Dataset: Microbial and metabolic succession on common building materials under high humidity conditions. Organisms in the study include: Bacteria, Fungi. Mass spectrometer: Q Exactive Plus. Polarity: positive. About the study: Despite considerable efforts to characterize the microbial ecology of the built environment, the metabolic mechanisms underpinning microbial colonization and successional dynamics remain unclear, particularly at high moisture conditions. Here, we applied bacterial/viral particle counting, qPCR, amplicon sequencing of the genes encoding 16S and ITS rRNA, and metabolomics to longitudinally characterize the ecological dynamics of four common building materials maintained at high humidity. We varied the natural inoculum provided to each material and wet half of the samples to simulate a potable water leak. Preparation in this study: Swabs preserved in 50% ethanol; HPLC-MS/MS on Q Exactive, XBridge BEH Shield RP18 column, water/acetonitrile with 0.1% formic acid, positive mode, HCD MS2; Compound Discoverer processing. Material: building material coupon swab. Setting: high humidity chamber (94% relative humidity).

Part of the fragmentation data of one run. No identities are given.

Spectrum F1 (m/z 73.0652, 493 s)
73.065 100
69.511 9
60.311 8
56.050 10
55.055 16
52.241 8
51.338 8

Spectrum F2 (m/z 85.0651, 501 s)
85.065 82
72.917 75
69.985 61
67.055 96
67.017 100
63.050 59

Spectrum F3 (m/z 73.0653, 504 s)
73.065 100
66.790 11
65.145 12
62.059 10
60.124 11
56.050 20
55.055 19
52.890 10
52.710 9

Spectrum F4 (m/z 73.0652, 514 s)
73.065 100
65.369 10
56.050 10
55.498 8
55.055 20
53.917 8
53.392 8

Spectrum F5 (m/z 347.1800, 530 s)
347.184 60
331.189 62
329.173 20
316.161 7
315.158 48
313.178 7
305.232 22
304.229 77
301.179 16
287.222 13
286.219 45
269.189 8
267.174 11
219.101 52
203.106 12
117.073 30
93.037 27
75.027 100

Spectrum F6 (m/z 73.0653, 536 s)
73.065 100
67.791 13
63.984 13
55.344 10
55.055 12
51.130 10
50.638 12

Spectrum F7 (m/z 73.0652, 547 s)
73.065 100
67.216 12
56.547 12
56.050 26
55.055 19

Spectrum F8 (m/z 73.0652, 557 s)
73.065 100
59.159 11
56.050 12
55.055 12
53.867 11
52.920 9

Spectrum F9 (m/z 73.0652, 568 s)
73.065 100
69.595 13
56.050 16
55.055 12
51.943 12

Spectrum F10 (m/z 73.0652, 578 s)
73.065 100
67.126 13
64.137 12
55.055 13

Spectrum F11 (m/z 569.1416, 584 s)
283.055 9
282.051 100
270.088 21
269.080 16

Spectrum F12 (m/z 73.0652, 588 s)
73.065 100
66.984 13
56.050 17
55.055 14
52.708 11

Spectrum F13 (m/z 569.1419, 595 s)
283.056 8
282.051 100
270.087 21
269.080 18

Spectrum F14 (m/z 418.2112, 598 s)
418.213 39
403.188 19
388.166 10
350.147 6
347.159 10
346.154 63
333.144 23
332.137 32
322.198 10
321.195 100
318.122 18
295.143 11
278.092 25
255.973 5
251.152 8
235.123 8
128.133 5
89.060 6

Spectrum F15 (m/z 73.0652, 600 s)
73.065 100
70.441 19
56.050 20
52.429 16
50.127 15

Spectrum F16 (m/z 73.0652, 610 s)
73.065 100
60.830 13
60.263 16
53.422 12

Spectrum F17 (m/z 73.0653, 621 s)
73.065 100
60.263 13
56.050 20
54.526 13

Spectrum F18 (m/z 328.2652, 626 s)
304.229 14
286.219 14
269.189 13
227.142 11
213.126 6
199.111 5
187.111 100
117.073 18
93.037 25
76.026 3
75.027 97

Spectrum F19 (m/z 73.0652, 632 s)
73.065 100
71.311 21
69.034 21
66.011 23
55.055 33
54.174 14
50.636 19

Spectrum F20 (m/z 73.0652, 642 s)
73.065 100
60.263 21
56.050 27

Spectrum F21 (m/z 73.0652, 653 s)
73.065 100
56.050 22
53.558 20
51.108 19

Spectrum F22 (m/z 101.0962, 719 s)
67.988 13
59.061 100
58.066 23

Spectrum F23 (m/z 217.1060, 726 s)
217.105 100
173.081 44
155.070 34
111.044 8
69.070 7

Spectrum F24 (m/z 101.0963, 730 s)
71.104 13
66.026 12
59.061 100
58.066 15

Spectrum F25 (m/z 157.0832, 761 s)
157.083 100
136.852 8
69.070 5

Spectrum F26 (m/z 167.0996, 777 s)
167.099 100
149.023 35
89.060 13
73.065 6

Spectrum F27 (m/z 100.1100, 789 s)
100.112 70
86.952 16
83.086 51
59.061 100
55.055 18

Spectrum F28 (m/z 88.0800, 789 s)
88.076 100
70.066 38
53.954 6

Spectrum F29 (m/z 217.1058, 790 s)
217.104 100
173.081 23
155.070 11
111.044 10

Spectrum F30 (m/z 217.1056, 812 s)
217.105 100
173.081 11
155.070 12
111.044 11
57.907 5

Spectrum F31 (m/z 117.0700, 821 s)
90.024 61
75.027 84
73.060 49
59.050 100

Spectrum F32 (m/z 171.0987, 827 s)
171.099 100
141.825 7
113.933 7
111.081 8
89.071 11
72.045 5
70.903 5
64.914 6

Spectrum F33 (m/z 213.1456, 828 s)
113.980 58
105.048 54
95.086 100
81.052 51
74.979 55
70.929 45
66.939 51
65.987 49

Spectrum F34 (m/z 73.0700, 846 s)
71.019 100
67.028 76
66.218 80
62.050 78
59.966 91
55.055 94
54.228 83
53.886 88
51.802 81

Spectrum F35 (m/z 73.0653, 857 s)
73.065 100
68.382 17
55.055 17
52.364 15

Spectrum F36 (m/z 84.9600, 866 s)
84.960 31
67.017 100
59.031 22
56.965 42

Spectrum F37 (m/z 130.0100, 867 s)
113.964 100
112.967 5
111.968 7
96.009 5
88.005 4
87.004 40
77.999 3
72.938 4

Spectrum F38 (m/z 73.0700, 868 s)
63.010 24
60.700 23
58.092 24
56.050 44
55.055 100

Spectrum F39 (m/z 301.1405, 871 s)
301.140 37
255.917 6
254.888 38
245.080 4
237.908 100
236.950 7
236.918 4
236.877 74
226.893 13
224.898 17
219.897 61
218.867 24
208.883 25
206.887 25
190.872 5
188.876 5
113.964 5
84.960 4

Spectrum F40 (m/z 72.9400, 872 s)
72.938 52
71.424 18
56.721 17
56.050 39
55.055 100
53.077 17
51.699 15

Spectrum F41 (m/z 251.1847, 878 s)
228.923 8
227.922 4
210.950 13
194.941 21
191.941 4
179.002 4
150.027 3
149.023 100
145.017 3
137.964 3
130.967 4
120.057 7
118.944 3
113.964 6
101.060 5
98.984 5
95.086 3
59.050 32

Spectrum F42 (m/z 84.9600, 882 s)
84.960 30
67.055 22
67.017 53
66.916 21
56.965 100

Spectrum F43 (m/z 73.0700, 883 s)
59.614 59
56.050 61
55.055 100
50.716 44

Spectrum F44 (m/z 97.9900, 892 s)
96.010 10
90.948 36
87.004 100
81.070 7
77.999 5
72.938 78
56.965 90

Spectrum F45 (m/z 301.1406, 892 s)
301.140 100
255.919 7
254.889 11
249.079 6
245.080 8
237.908 89
236.878 42
224.898 11
219.896 49
218.867 13
208.883 6
206.887 11
148.811 6
143.057 6
70.066 5
66.021 4

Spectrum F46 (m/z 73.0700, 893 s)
64.259 33
63.853 33
59.306 30
57.331 28
56.050 60
55.055 100
52.166 28
52.037 30
50.637 39

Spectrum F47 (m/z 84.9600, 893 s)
84.960 48
67.055 39
67.017 100
57.034 16
56.965 98
